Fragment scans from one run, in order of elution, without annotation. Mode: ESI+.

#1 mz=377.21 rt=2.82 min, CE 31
Ion m/z	abundance
243.10	100.00
244.10	12.52
359.17	14.60
360.19	2.77

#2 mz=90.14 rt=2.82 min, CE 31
Ion m/z	abundance
60.11	7.24
60.90	11.80
61.87	100.00
72.07	94.38
73.06	5.36
90.07	2.37

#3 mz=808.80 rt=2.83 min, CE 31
Ion m/z	abundance
431.23	27.59
716.91	15.23
724.80	14.56
747.08	76.66
748.12	19.48
764.27	16.28
772.06	15.15
774.98	43.09
776.14	16.67
779.30	17.87
781.01	29.52
783.55	34.20
784.27	55.37
785.57	25.20
786.71	100.00
787.76	17.50
789.64	25.29
790.77	19.68
792.55	23.49
795.17	37.52
796.09	18.47
796.90	16.02

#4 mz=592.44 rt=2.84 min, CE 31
Ion m/z	abundance
217.16	8.35
244.98	19.86
323.23	2.44
359.21	3.30
416.20	6.12
483.90	8.11
526.92	6.43
528.10	3.95
531.31	23.21
545.24	3.27
546.27	4.61
550.62	2.71
553.31	8.90
554.45	5.37
559.33	100.00
563.18	9.35
564.19	4.61
573.05	2.74
576.79	2.19
579.09	28.37
579.77	6.96
583.43	31.69

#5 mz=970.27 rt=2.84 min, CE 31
Ion m/z	abundance
897.01	17.04
916.21	13.11
916.89	18.08
917.82	15.15
920.75	27.44
922.47	17.55
926.15	41.41
926.95	19.06
929.63	60.64
930.55	17.18
935.03	13.35
937.03	19.98
940.17	35.06
941.02	31.69
943.68	100.00
944.31	68.46
946.92	18.19
947.66	20.00
954.03	19.23
957.52	33.20
959.19	14.09
959.79	19.36

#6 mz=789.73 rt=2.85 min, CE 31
Ion m/z	abundance
416.07	7.44
518.24	7.22
528.25	7.56
535.66	16.24
546.20	10.06
563.18	12.56
673.34	11.76
674.26	11.82
691.26	10.97
701.94	6.98
707.99	28.34
708.82	14.25
725.33	15.36
743.82	25.05
745.20	30.32
751.05	18.36
751.93	8.18
760.63	10.10
771.85	12.29
774.16	7.49
777.07	9.04
777.90	100.00

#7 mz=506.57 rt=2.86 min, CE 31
Ion m/z	abundance
177.09	28.98
178.13	2.81
205.01	27.51
206.04	4.49
333.06	18.51
334.21	4.23
350.17	2.78
446.44	2.20
449.32	4.52
450.92	100.00
455.36	86.18
488.54	8.17
492.19	3.38
495.28	6.92
497.59	7.69

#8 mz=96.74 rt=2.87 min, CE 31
Ion m/z	abundance
55.15	42.24
67.32	12.99
69.05	90.04
70.29	2.73
79.08	100.00

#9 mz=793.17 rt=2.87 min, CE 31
Ion m/z	abundance
376.64	10.55
377.26	35.91
431.28	14.06
448.26	19.76
459.31	17.30
476.26	28.10
547.17	12.04
644.68	81.69
645.51	18.60
664.19	17.49
681.66	46.00
687.30	27.42
735.25	17.93
736.29	28.17
739.81	100.00
755.32	67.43
756.02	42.11
768.13	15.89
774.16	12.05
779.49	12.37
780.12	11.72
782.02	10.67

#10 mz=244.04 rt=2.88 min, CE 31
Ion m/z	abundance
198.04	100.00
199.00	2.75
226.90	6.73

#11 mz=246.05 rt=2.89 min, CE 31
Ion m/z	abundance
199.24	14.40
200.01	100.00
201.00	7.50
228.93	9.69

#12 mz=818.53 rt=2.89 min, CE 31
Ion m/z	abundance
460.19	7.47
478.21	11.43
542.14	7.31
559.12	15.53
560.30	10.95
577.21	9.69
630.29	10.18
644.70	56.10
664.23	7.75
681.48	17.24
682.19	7.22
687.26	10.81
736.44	13.40
755.13	18.70
755.81	32.76
763.53	12.21
764.41	7.66
767.79	7.20
768.45	100.00
793.49	51.27
795.60	7.01
805.29	6.38

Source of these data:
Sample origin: Rattus norvegicus
Acquired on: Thermo Q Exactive Orbitrap
Material: brain tissue
Method: positive mode, reversed phase C18-PFP
This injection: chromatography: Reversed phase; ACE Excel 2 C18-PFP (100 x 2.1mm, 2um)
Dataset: Cocaine administration and withdrawal
